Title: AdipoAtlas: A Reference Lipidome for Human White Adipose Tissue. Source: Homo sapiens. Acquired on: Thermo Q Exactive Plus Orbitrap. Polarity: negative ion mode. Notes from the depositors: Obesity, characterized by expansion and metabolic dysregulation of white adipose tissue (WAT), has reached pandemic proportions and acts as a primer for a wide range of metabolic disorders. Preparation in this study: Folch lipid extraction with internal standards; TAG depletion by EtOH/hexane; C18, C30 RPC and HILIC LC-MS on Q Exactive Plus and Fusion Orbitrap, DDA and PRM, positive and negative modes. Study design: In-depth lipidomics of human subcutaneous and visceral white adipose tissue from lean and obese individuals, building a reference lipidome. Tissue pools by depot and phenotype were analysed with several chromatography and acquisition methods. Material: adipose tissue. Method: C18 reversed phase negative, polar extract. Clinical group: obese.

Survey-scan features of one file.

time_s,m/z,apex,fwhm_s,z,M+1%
1067,768.531,3.6e4,18,-,-
1067,791.543,3.5e4,9,-,-
1067,804.607,3.4e4,6,-,-
1067,112.986,1.1e6,3,-,-
1069,790.539,4.5e4,12,-,-
1070,804.612,5.1e4,14,1,54
1070,718.536,3.7e4,5,-,-
1071,121.029,7.6e4,4,-,-
1071,804.536,5.9e4,17,-,-
1072,744.553,6.9e4,14,1,45
1073,581.526,4.2e4,6,1,34
1073,772.549,5.9e4,12,1,44
1075,206.972,1.9e5,2,-,-
1075,121.029,8.0e4,5,-,-
1076,872.563,8.0e5,22,1,47
1076,822.565,2.1e5,9,1,51
1076,941.554,8.9e4,27,1,27
1076,794.547,7.9e4,22,1,60
1076,134.865,4.9e5,4,-,-
1076,934.534,5.8e4,21,1,56
1076,226.966,3.7e4,7,-,-
1077,801.613,4.0e5,13,1,49
1077,724.528,2.4e5,11,1,40
1077,775.549,6.7e4,11,1,44
1077,840.613,6.5e4,12,-,-
1077,853.644,6.4e4,25,1,55
1077,768.554,3.7e4,9,1,59
1078,751.548,3.3e4,11,-,-
1078,584.526,3.8e5,9,1,39
1082,134.865,5.2e5,7,-,-
1083,226.966,8.8e4,5,-,-
1083,132.868,1.0e6,7,-,-
1083,716.523,4.8e5,12,1,40
1083,742.539,2.8e5,12,1,45
1083,922.579,2.1e5,14,1,60
1083,736.529,1.2e5,11,-,-
1083,880.607,1.1e5,19,1,55
1083,814.597,8.1e4,20,-,-
1083,990.566,6.4e4,13,1,55
1083,784.511,4.7e4,11,1,37
